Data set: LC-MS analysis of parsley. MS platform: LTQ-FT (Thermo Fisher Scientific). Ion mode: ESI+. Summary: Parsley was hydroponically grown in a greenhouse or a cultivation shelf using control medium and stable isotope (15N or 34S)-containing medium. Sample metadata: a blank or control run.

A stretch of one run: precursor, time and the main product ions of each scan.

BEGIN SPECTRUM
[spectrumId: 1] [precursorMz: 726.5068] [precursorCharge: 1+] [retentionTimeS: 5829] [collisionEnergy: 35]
mass	norm. int.
249.2296	27
310.3494	8
417.3727	11
433.8438	11
452.4840	12
455.0846	8
457.0798	8
526.5348	8
548.1611	22
562.4756	9
592.2126	13
596.1025	9
597.4860	80
608.3533	9
610.2435	9
612.9598	8
617.4346	16
652.1323	9
661.9305	8
666.0578	21
668.6071	28
672.6068	13
688.4429	17
689.9905	12
691.6127	18
707.9113	21
708.7726	100
709.5268	31
END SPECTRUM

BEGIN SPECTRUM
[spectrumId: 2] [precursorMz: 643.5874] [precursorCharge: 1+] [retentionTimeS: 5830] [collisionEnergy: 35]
mass	norm. int.
187.8075	10
223.1548	9
307.2518	9
334.3577	11
335.4061	12
341.4214	13
352.8547	15
363.4315	16
372.1406	16
385.4281	13
391.0751	16
415.1089	9
441.4189	14
459.2405	30
480.5166	9
481.2219	9
513.2225	13
526.2253	23
556.7738	11
566.2875	14
580.5048	13
586.5197	22
588.0151	24
590.8399	14
598.5251	35
608.7398	69
626.3875	100
627.4503	41
END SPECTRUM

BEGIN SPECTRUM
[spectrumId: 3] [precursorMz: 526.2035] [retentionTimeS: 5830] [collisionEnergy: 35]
mass	norm. int.
237.1420	26
241.1454	13
249.1075	16
257.3122	14
275.2719	19
307.2450	13
313.2617	16
327.2724	36
337.9644	16
352.2520	18
354.1135	62
367.3547	13
391.4262	15
420.3315	19
423.2574	25
426.0554	33
435.9340	17
437.5021	34
452.4724	26
465.7546	25
466.3678	17
467.2504	60
479.5238	67
489.3314	29
507.2078	100
508.2900	93
509.3387	83
511.4570	15
END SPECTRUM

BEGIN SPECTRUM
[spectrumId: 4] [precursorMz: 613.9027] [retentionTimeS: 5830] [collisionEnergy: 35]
mass	norm. int.
269.2153	20
291.2766	26
293.2037	20
295.3387	19
357.0508	25
381.2261	21
397.3393	17
411.2831	23
423.2694	32
425.1360	49
441.2884	21
447.9607	21
453.2369	16
463.2343	23
465.2297	44
481.3735	32
496.8887	33
509.0396	20
511.4767	18
525.3999	28
539.2075	33
551.4862	18
553.3657	22
565.6665	15
577.6994	20
595.3447	100
596.3033	61
597.1345	15
END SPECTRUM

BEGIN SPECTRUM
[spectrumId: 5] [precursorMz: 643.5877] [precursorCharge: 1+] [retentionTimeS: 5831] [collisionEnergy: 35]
mass	norm. int.
240.8819	10
285.2031	10
326.1290	14
339.1180	11
359.3790	10
379.1541	19
391.3809	16
435.6526	9
447.0632	13
459.3423	36
481.7757	15
484.8836	18
498.3519	11
505.7436	13
531.3049	12
549.2184	9
559.0193	19
577.1612	15
586.5622	29
587.6298	37
590.9047	12
599.2238	10
601.6693	13
609.0503	60
613.1867	9
614.5357	10
626.4496	100
627.4469	35
END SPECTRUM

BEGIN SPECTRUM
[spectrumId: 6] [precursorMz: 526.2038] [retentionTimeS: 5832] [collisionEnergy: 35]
mass	norm. int.
208.0205	23
221.0688	10
223.2043	11
251.0919	11
279.1801	11
295.1111	17
309.1334	14
330.3442	15
337.2999	10
353.2401	27
376.3536	11
391.4526	8
395.3752	26
423.3106	14
426.3877	20
435.2201	15
438.2452	33
463.1760	14
466.4264	32
468.6632	17
477.3270	26
479.1454	9
485.4225	13
495.6619	11
498.4060	11
507.3057	43
508.3129	100
509.4428	36
END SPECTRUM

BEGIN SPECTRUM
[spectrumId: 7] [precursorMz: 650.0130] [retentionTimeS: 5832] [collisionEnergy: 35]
mass	norm. int.
239.2001	10
331.3058	10
385.0596	10
387.1495	8
395.2609	9
401.3261	6
433.4164	11
435.3652	14
459.2734	7
461.4433	17
463.3258	12
475.3970	18
477.9177	10
493.1599	6
501.1608	10
531.0336	7
535.4753	12
561.5206	23
575.3369	15
588.5129	11
589.5087	20
591.2757	13
593.1951	25
603.5572	12
605.1852	7
613.7982	17
631.5120	100
632.6002	23
END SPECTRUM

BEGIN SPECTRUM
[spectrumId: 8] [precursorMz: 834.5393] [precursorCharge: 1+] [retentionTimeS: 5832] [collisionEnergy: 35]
mass	norm. int.
261.1749	6
313.3429	65
335.4048	43
353.3092	6
387.4760	3
397.2257	4
430.0854	4
475.7924	4
487.4502	6
538.9730	15
539.5749	4
561.4853	16
571.6144	4
573.4412	100
586.8218	4
591.2832	51
591.9559	5
615.5421	5
688.7117	4
745.6705	8
746.8968	4
776.3437	6
781.2054	11
791.5848	4
798.0682	4
799.3663	48
816.6492	19
817.2681	91
END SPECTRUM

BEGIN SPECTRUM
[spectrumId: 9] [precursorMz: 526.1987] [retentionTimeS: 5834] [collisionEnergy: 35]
mass	norm. int.
223.1852	24
251.0762	13
279.0888	12
293.2285	12
322.3117	12
333.6858	37
340.2293	16
341.2538	19
343.0968	12
351.3484	22
353.1752	24
354.3873	32
367.2184	23
392.6850	29
396.1331	12
410.7461	15
438.1161	23
463.7852	15
466.3150	48
476.5081	13
485.3250	12
489.2105	12
490.1859	12
494.3505	14
506.9044	12
507.5701	54
508.3205	100
509.4134	33
END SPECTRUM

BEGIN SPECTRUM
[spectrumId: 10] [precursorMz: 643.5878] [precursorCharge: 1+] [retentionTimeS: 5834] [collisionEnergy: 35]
mass	norm. int.
234.8927	15
267.2894	17
278.9145	21
307.1430	12
321.0851	12
346.1871	22
385.2198	19
396.8834	26
405.1049	14
424.3192	14
437.2620	19
459.0832	62
466.8163	16
470.2742	13
477.4072	26
484.4416	12
520.7760	12
567.1387	15
571.4323	17
577.1950	16
584.3361	18
587.3412	29
589.4136	20
598.5425	12
607.9857	15
608.9977	12
626.5052	100
627.4393	18
END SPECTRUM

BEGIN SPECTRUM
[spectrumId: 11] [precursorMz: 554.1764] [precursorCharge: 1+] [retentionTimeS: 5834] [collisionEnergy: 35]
mass	norm. int.
265.0995	28
269.2935	17
307.2057	35
325.3273	42
351.2169	17
365.0042	25
367.2254	26
370.9250	37
379.2466	52
393.4323	16
395.1885	35
421.3482	17
423.3026	28
442.2502	26
449.3825	23
463.2598	30
465.3890	45
466.3060	24
489.2857	17
491.5290	20
493.2668	100
494.3829	21
509.2314	48
517.3264	30
523.1675	23
535.3654	94
536.2966	69
537.1965	26
END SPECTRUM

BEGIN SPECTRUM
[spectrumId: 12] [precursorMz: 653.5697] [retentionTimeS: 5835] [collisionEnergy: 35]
mass	norm. int.
215.0159	9
237.1363	8
265.0795	8
277.2326	12
341.2475	9
349.3011	13
355.1492	10
369.0599	13
383.2863	29
391.1381	8
409.4048	7
417.1051	8
421.3968	17
423.4105	10
449.3705	9
451.3417	8
463.2983	8
465.3859	7
537.5100	10
579.2090	13
590.9952	9
593.3818	20
595.2933	11
597.1913	11
599.6365	10
634.6794	7
635.5818	100
636.4973	11
END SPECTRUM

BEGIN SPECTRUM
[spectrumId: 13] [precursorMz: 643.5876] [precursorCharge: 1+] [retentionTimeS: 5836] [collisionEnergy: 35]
mass	norm. int.
255.1315	30
291.1143	16
295.1443	32
307.1185	28
321.0615	14
325.2183	21
327.2315	27
353.0567	18
381.2310	42
392.2261	19
399.1486	18
411.3086	18
457.3927	21
493.1385	19
511.4312	33
513.2575	22
539.4142	27
547.3517	15
555.2626	14
579.2895	24
581.3765	20
583.5526	19
585.4047	28
597.6068	40
599.3591	31
608.1426	32
625.2463	100
625.8848	41
END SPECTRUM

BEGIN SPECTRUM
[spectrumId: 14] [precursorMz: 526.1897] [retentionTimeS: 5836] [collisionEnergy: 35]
mass	norm. int.
221.2547	23
230.9978	25
270.2891	14
291.1548	17
293.2823	16
308.0896	16
320.6953	22
326.2712	13
327.0148	31
336.2349	15
351.1780	13
366.2369	36
409.3047	20
411.4581	12
451.3200	17
452.3978	34
455.2902	13
459.7468	23
462.1633	17
467.4044	49
468.2092	16
471.3030	13
490.3395	22
491.1779	45
507.4667	100
508.3598	81
509.1121	95
511.2814	15
END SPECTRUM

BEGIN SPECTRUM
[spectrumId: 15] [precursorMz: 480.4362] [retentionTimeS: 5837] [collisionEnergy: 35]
mass	norm. int.
202.0989	10
239.2870	14
290.9248	26
296.1171	15
310.1991	10
321.1141	17
322.0714	21
337.3757	15
363.2336	14
375.2682	10
378.3337	13
380.0857	21
393.2655	29
394.4193	23
402.1289	27
403.7473	25
406.6855	23
416.4283	12
417.2841	16
419.3102	22
420.2007	24
422.4295	28
423.3546	21
426.0388	19
444.1169	12
445.2846	45
462.3878	100
463.3788	49
END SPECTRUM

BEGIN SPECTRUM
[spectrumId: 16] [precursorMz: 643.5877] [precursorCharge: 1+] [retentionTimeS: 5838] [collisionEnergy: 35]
mass	norm. int.
183.1111	13
239.1749	10
262.7448	12
264.0550	13
295.1970	10
323.0816	11
325.3168	15
335.2012	10
352.1116	10
359.3991	19
379.2426	11
383.3078	14
413.4514	12
423.3530	13
432.7650	12
453.3859	11
459.8367	10
471.3303	14
513.3195	20
548.3254	10
556.3589	18
569.2641	30
583.5524	41
585.4199	29
607.2932	12
613.1607	23
625.4586	100
626.3969	10
END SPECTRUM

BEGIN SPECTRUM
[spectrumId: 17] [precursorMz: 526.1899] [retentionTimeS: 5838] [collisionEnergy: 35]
mass	norm. int.
173.0509	13
223.0406	20
239.9978	42
290.3343	15
296.0315	26
309.9789	15
320.2439	14
321.3120	25
324.1306	13
351.3898	15
353.3639	17
385.2133	19
408.4993	15
420.3270	14
427.2628	21
438.2228	26
441.4291	18
463.2600	15
465.3313	24
466.5073	29
474.9653	34
479.7717	56
490.1838	18
495.1895	52
507.5995	48
508.2327	100
509.0191	58
511.6624	21
END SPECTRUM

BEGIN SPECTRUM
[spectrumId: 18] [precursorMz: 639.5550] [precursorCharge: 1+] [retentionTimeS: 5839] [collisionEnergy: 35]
mass	norm. int.
271.1107	7
283.1537	10
311.2363	8
312.2336	7
353.3983	6
359.0749	6
369.4053	13
371.3248	8
383.4204	8
389.3141	54
393.1760	7
406.8668	32
439.1419	11
451.1992	19
453.3625	6
455.3824	7
537.6425	7
551.5287	13
565.1324	6
567.2225	7
579.4789	9
580.7905	6
581.4350	9
592.8570	13
604.1813	7
611.4702	28
621.3398	100
622.3575	10
END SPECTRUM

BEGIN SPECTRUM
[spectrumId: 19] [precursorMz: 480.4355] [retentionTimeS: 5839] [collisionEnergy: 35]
mass	norm. int.
196.1887	11
224.9930	12
308.3437	16
334.1902	18
346.2764	10
355.3088	15
362.2578	18
365.3795	19
367.2209	10
383.3313	10
386.7036	14
399.0280	14
406.2317	12
418.5089	19
419.1829	13
420.4132	74
421.3075	11
422.4931	20
423.1707	14
424.1780	14
434.4352	16
435.7044	14
442.4272	13
450.4611	10
462.5038	100
463.2336	54
476.4101	12
478.9208	18
END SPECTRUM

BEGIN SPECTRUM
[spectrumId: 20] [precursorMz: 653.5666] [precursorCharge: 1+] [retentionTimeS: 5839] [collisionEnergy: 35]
mass	norm. int.
187.0751	8
201.1758	9
311.1729	6
337.2114	7
375.4617	8
383.2962	39
387.2097	7
389.2684	7
401.2347	29
403.4396	9
425.3742	13
427.3915	6
462.1327	8
469.1943	6
481.3414	8
505.5778	6
537.5101	8
541.2847	6
565.2765	12
566.1689	13
579.3936	8
589.6692	6
593.5549	22
595.2973	12
599.8554	15
617.6844	6
635.4889	100
636.3878	13
END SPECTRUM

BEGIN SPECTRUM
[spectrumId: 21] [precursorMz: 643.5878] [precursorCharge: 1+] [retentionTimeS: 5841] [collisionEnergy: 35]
mass	norm. int.
265.1830	15
267.1441	13
281.1499	17
343.2137	14
379.2182	14
391.2909	45
407.2839	23
428.8283	14
432.4872	13
443.6771	20
474.6534	14
503.5408	20
511.3811	20
514.5580	12
524.7299	20
525.4639	14
527.3674	13
555.4022	40
583.4922	29
585.8344	12
590.2770	13
596.5411	16
599.5731	42
602.4732	24
607.6189	32
608.4490	13
624.9419	37
625.6094	100
END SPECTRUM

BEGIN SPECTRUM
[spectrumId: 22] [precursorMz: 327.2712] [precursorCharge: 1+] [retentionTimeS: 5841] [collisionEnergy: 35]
mass	norm. int.
214.1736	6
228.1419	4
249.2787	3
250.1706	5
310.2017	100
END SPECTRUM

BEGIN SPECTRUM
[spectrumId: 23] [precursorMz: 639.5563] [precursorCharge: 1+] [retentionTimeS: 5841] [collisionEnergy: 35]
mass	norm. int.
292.3033	9
327.1256	10
335.3703	12
353.1089	10
361.3476	7
365.2137	9
369.3572	22
371.2130	13
387.2028	13
389.3237	99
392.3115	9
406.9153	35
425.3591	15
466.8654	10
493.2966	10
521.4544	18
537.5421	8
549.4323	16
551.3012	20
553.3109	8
563.2328	8
565.4471	14
579.4171	30
583.3965	10
603.8870	7
604.5052	9
611.4255	27
621.3984	100
END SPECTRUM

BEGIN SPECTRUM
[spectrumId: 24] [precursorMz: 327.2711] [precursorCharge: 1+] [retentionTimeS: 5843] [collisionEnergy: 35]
mass	norm. int.
212.9818	3
214.0633	8
228.2365	4
249.1754	3
250.2537	6
282.1165	6
292.2397	4
297.3239	4
310.1850	100
311.0799	5
END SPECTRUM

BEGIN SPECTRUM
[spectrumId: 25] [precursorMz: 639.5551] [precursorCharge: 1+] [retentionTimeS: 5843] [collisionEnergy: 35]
mass	norm. int.
311.3289	14
337.2693	8
353.1292	15
369.2567	15
371.4590	17
387.2635	12
389.1822	86
392.8651	12
395.2744	8
401.4393	9
403.4242	7
406.7144	35
409.3445	11
411.1354	11
447.4812	7
465.2007	9
479.2198	7
491.3932	11
495.3379	8
507.4673	9
521.2941	17
553.3727	9
565.3724	13
579.4359	23
603.1808	13
603.9354	15
611.4522	52
621.3774	100
END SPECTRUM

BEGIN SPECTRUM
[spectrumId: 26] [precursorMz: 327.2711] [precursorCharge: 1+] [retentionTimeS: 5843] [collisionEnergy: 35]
mass	norm. int.
97.0852	3
123.1453	5
136.9489	7
174.9564	5
180.8525	4
183.0748	6
197.0235	3
215.1309	4
239.1818	6
249.1597	8
250.8896	6
252.8568	14
255.0384	14
269.1475	3
283.1705	8
298.1230	7
311.2983	100
END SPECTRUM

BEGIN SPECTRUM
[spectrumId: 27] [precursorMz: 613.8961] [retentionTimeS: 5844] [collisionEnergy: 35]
mass	norm. int.
255.2747	17
265.1866	21
267.2544	22
293.1824	17
323.1656	18
365.4269	17
367.2113	24
369.2568	38
383.3024	23
397.4789	23
407.1000	18
419.3376	17
425.0771	33
455.3258	29
481.3965	19
497.0660	21
525.3071	35
538.7499	29
553.3563	47
554.6784	26
555.4845	17
568.0235	21
577.1279	21
578.2393	18
581.4006	49
595.4881	100
596.2878	63
597.1757	21
END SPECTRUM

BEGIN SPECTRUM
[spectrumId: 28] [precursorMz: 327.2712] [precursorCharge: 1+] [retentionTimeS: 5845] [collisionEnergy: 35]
mass	norm. int.
214.0687	7
228.2540	4
250.2455	7
292.1949	4
297.0186	3
310.2052	100
END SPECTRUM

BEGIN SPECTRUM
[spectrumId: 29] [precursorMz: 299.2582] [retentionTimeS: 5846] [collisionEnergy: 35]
mass	norm. int.
94.9405	4
138.9104	5
145.0907	4
174.8826	8
210.2209	5
210.8872	4
228.7975	4
235.1639	3
237.2430	4
238.9568	6
241.2317	14
253.0419	14
254.1013	5
255.1867	4
256.8623	6
263.0455	13
264.1662	6
281.1343	100
282.2857	15
END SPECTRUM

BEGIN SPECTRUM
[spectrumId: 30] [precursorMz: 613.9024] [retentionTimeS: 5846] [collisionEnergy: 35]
mass	norm. int.
251.2239	22
255.1830	11
279.2195	16
283.8660	11
295.2677	12
307.2616	22
311.2007	32
313.2983	18
322.9944	22
352.9269	17
365.4228	15
385.3063	18
423.4398	16
429.3780	15
438.9051	15
457.5344	24
481.3080	28
497.5294	27
499.4806	11
509.3549	18
523.1765	19
539.3486	29
540.7747	17
553.4249	64
567.7567	13
578.3591	11
595.3619	100
596.3050	38
END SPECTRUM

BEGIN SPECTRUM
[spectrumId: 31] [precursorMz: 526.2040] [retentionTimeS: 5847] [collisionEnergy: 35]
mass	norm. int.
174.7977	14
210.1016	26
235.2762	16
248.7426	14
264.2650	14
289.9673	13
305.1440	13
310.3785	44
326.0166	28
333.1905	14
336.2289	17
353.3186	81
359.1429	12
377.4250	27
423.4300	20
425.4976	17
452.3436	40
453.3030	11
464.2947	15
466.4933	25
480.4872	24
483.1177	18
495.5865	43
496.7614	13
498.8856	13
507.3979	100
508.3861	93
509.2275	62
END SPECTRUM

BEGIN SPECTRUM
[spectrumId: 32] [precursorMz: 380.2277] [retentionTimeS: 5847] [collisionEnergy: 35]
mass	norm. int.
131.0979	5
135.1140	6
137.1099	7
148.9779	13
155.1884	7
158.9240	5
194.9765	12
224.0665	10
240.2128	7
247.1884	26
250.2955	13
250.9905	7
266.3291	7
290.1931	11
292.2408	29
294.2318	7
304.2986	6
311.3594	5
316.9945	14
318.2407	16
320.1605	14
322.2273	10
328.2211	6
336.3857	12
338.1577	7
357.3123	6
362.1294	100
362.8968	32
END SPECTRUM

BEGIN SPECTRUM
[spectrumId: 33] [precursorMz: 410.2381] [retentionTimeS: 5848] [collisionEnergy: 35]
mass	norm. int.
122.8430	4
137.0919	6
156.1725	9
159.0352	14
207.1285	5
212.1079	4
226.1429	4
269.0092	8
277.2725	8
282.0919	8
294.2558	28
302.8393	11
308.3532	9
334.0947	11
335.1733	14
336.2718	22
347.7899	4
350.3297	16
351.1877	5
352.3922	42
364.2978	10
366.3548	14
369.1473	8
382.9995	9
391.0938	41
392.2161	100
392.8642	6
394.4161	6
END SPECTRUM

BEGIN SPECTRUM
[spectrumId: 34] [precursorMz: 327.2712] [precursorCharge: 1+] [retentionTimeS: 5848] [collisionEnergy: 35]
mass	norm. int.
119.0352	4
123.1108	4
131.0251	4
137.0470	8
147.1076	4
181.0373	7
182.9289	3
186.9070	5
197.0640	5
215.0481	3
228.9861	5
249.3037	3
251.0367	8
252.9460	15
255.0447	20
283.1422	9
294.0530	3
309.3143	4
311.2208	100
312.1771	4
END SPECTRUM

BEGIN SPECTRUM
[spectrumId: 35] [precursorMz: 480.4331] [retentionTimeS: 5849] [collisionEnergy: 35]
mass	norm. int.
236.0724	16
237.0739	27
263.1060	17
265.2838	21
289.1955	26
305.1444	23
307.2061	16
318.8932	15
320.2509	23
321.2253	27
335.1325	38
343.9354	17
377.2987	19
378.2037	21
379.3329	15
380.2739	18
392.3230	29
393.3515	19
399.4713	18
406.2393	22
420.4654	44
422.5164	51
434.3210	47
435.1601	30
436.3429	22
437.7721	21
462.3825	100
463.3117	20
END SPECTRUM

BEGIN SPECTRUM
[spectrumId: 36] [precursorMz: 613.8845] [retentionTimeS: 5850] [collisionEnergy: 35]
mass	norm. int.
207.1923	18
235.1033	22
237.1178	16
283.2357	24
284.3128	15
293.2943	18
297.2116	17
351.1674	22
355.2485	33
365.3178	23
367.3154	24
380.2971	18
399.1566	20
408.1571	19
411.1326	20
441.1404	22
483.3710	48
525.3913	25
553.4396	31
554.5840	31
555.5927	21
556.4166	33
560.5750	24
576.9604	33
578.0167	20
582.0426	16
595.5018	100
596.4205	29
END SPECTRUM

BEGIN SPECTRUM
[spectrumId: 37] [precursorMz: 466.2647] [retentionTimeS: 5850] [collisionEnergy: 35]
mass	norm. int.
156.8180	7
223.0353	18
234.1739	15
242.8047	7
252.2499	14
266.1561	14
268.9391	10
280.9785	17
321.7563	20
347.1034	8
364.1687	15
365.1319	8
381.3350	7
389.4374	8
402.1830	21
404.1195	18
406.4567	39
407.9759	16
420.1508	15
421.8903	13
425.3562	19
430.3737	7
431.1071	20
434.9463	21
440.2540	10
447.7998	44
448.4403	100
449.3495	14
END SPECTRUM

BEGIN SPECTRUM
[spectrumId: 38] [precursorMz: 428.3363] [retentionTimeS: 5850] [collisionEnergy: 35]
mass	norm. int.
165.2016	4
180.8772	8
189.2018	6
195.0872	8
217.1989	5
227.2591	5
267.0482	17
268.0564	14
271.1588	7
276.9926	5
297.3110	5
303.2922	10
309.3494	12
315.3494	4
321.9085	4
325.6776	14
336.1667	8
340.3511	4
360.9782	5
368.3144	15
378.9395	6
381.9010	12
383.3354	14
384.1344	6
387.2419	7
397.2314	34
410.3748	100
411.3382	31
END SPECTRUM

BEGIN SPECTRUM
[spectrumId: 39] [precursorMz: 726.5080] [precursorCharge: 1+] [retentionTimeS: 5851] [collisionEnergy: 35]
mass	norm. int.
287.2543	9
296.9912	11
306.9190	7
312.0806	7
317.3091	11
394.1243	15
395.2554	20
437.3527	7
462.1564	10
465.0887	14
493.5436	11
505.2358	9
511.3657	16
538.1086	14
542.3094	7
587.1527	7
596.7834	15
597.5234	100
637.7552	9
647.4655	17
655.2260	12
665.5009	10
672.9055	9
685.1094	8
691.3403	24
695.5036	24
708.7208	57
709.4257	48
END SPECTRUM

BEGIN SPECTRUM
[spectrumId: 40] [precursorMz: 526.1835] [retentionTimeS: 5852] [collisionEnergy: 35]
mass	norm. int.
223.0196	12
265.2606	21
283.1749	17
296.2130	12
297.1125	14
331.3439	17
335.4075	12
341.2822	18
351.2462	11
353.3340	31
408.2891	13
409.3458	17
437.4046	39
438.1942	13
445.3750	15
448.3065	12
452.2576	48
457.2564	16
459.3608	15
465.3898	31
466.4866	33
468.4929	22
477.4476	16
479.0696	18
498.3820	20
507.3683	100
508.4785	40
509.2939	42
END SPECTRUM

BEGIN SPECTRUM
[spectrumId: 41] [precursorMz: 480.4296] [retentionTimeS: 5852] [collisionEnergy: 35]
mass	norm. int.
277.3486	9
279.2397	10
307.2928	10
309.3362	12
322.2635	13
330.1340	9
332.3493	17
333.2365	13
336.2420	6
337.2480	7
359.0990	6
374.2345	7
379.3198	22
390.1515	11
391.2453	15
393.4180	6
395.7854	8
406.3096	12
418.1695	23
420.3586	27
421.5040	13
422.4184	16
423.3842	30
429.2088	6
433.4298	18
453.4048	12
462.3923	100
463.4204	13
END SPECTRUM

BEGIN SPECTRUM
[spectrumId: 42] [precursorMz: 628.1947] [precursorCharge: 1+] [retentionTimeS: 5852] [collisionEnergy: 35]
mass	norm. int.
284.1160	24
315.2383	22
320.9216	27
352.2568	21
359.8029	23
371.1489	27
385.2877	26
402.7837	48
410.3382	44
427.4995	30
451.3985	33
452.2464	38
459.1797	41
467.5634	35
498.7087	23
546.4841	34
547.8777	22
554.2497	36
555.6925	28
561.4488	29
569.9723	55
575.3342	35
581.9695	53
591.4463	34
592.6863	46
596.5093	24
609.3954	49
610.3220	100
END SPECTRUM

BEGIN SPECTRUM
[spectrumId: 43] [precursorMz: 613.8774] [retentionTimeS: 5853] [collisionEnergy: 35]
mass	norm. int.
251.2802	15
267.0685	16
280.0552	23
309.3829	26
311.0237	17
341.3771	16
351.3500	16
370.9739	17
379.1318	16
439.3969	43
481.1779	19
483.1249	20
493.2276	16
497.7214	17
524.3915	17
525.5934	36
535.4351	16
539.3562	29
551.4372	22
553.5725	35
555.1349	15
556.5916	34
567.3680	33
578.5421	15
581.4210	19
595.3707	100
596.3968	40
597.4195	24
END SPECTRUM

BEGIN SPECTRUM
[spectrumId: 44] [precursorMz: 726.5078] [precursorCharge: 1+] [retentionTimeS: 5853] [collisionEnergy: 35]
mass	norm. int.
316.8524	6
393.1611	7
394.1459	11
413.3486	6
434.2484	10
440.2850	6
449.4599	8
451.0302	6
461.0489	8
539.2536	6
558.6892	9
568.3090	15
580.3275	8
594.4420	9
597.4305	100
606.4507	6
608.6207	8
636.3008	6
644.5269	6
662.5696	7
666.4885	11
669.0034	10
690.6785	25
691.3801	10
695.1322	8
707.3156	7
708.6132	76
709.4640	17
END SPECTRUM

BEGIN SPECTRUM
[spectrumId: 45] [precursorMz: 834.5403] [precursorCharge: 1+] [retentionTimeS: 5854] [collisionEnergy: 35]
mass	norm. int.
313.2019	40
317.1534	5
353.2922	6
356.2924	3
357.2324	4
394.8180	4
532.5275	4
539.3744	14
543.4020	5
561.2408	14
573.5381	68
579.2361	4
591.1430	47
591.9326	7
596.0619	4
651.1301	5
660.6224	4
661.6462	3
674.4206	4
681.7474	8
732.7236	5
748.3516	13
763.6094	8
774.5582	4
781.3941	15
799.1796	34
816.3919	9
817.2271	100
END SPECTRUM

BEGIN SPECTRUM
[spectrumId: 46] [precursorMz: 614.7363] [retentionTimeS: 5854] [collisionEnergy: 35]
mass	norm. int.
271.1528	6
294.0491	6
305.0413	6
307.1166	9
310.3027	8
326.9854	14
336.4037	10
355.0463	9
431.9756	6
446.0480	6
447.4271	11
484.4699	11
485.2404	6
514.4982	7
527.5406	16
535.8813	8
543.6769	7
551.1889	7
553.5915	6
554.3509	11
557.5584	9
561.0881	9
568.4513	10
571.9877	8
578.5231	10
579.1824	31
596.3267	44
597.2316	100
END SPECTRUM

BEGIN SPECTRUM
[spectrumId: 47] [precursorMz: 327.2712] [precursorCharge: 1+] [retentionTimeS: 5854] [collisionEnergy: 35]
mass	norm. int.
136.8936	9
181.1686	9
183.0562	7
196.8952	9
215.1255	7
239.1165	4
249.2351	7
250.9774	5
253.1500	8
255.1363	35
269.1342	3
283.2420	5
293.0410	5
311.2202	100
END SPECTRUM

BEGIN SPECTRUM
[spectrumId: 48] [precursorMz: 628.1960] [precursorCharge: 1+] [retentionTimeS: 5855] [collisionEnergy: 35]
mass	norm. int.
249.1001	15
323.0834	22
337.2206	15
355.0073	16
375.8337	13
381.2913	14
388.2450	17
389.4779	26
407.0072	18
427.2797	21
444.7540	30
462.1008	13
486.3917	28
495.7958	14
496.4423	27
498.3416	28
533.6956	19
540.4644	24
543.4238	13
555.7615	14
570.7623	18
592.3677	42
593.2545	67
595.0070	16
596.8923	15
609.5182	77
610.3536	100
611.4349	41
END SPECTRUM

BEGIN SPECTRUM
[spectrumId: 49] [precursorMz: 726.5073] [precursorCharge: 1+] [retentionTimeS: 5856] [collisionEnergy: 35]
mass	norm. int.
278.2354	10
310.0519	7
335.2170	8
349.3597	8
379.2231	10
388.0713	7
392.3223	18
428.3228	10
480.3550	9
536.6137	6
540.4684	7
597.2922	100
625.5660	8
638.5223	6
639.2575	6
640.4830	10
652.3279	9
655.4074	10
658.5422	12
666.1192	21
674.3782	7
679.1859	14
681.5865	12
690.4494	18
695.5010	7
696.4012	7
708.9689	95
709.6889	8
END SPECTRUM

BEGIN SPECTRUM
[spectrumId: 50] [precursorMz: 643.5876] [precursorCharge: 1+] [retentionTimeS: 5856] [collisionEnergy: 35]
mass	norm. int.
199.1415	9
255.0131	12
307.2897	8
375.4246	9
390.9967	10
395.2810	11
419.9156	9
439.0457	9
443.3914	11
445.4106	11
454.0135	10
456.4365	15
457.1815	10
459.4153	23
495.8486	10
500.7158	8
510.1898	12
515.1918	8
542.4572	9
563.1757	9
583.8452	16
586.4450	21
587.4658	10
591.1209	17
598.6140	9
609.0008	54
626.7370	100
627.5466	19
END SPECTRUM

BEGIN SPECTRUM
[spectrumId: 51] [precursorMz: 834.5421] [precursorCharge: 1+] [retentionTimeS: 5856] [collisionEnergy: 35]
mass	norm. int.
267.1645	6
313.3012	47
315.3365	6
367.4055	6
396.4192	5
451.1779	9
465.1533	13
539.2377	29
561.1476	54
573.3902	83
574.0621	5
589.6467	8
590.8829	12
591.5096	85
606.5281	4
625.1853	6
681.4203	7
686.1880	8
763.4323	12
774.6229	13
776.6968	10
781.4927	16
788.4249	4
798.5407	6
799.5656	43
815.3565	7
816.4626	40
817.3387	100
END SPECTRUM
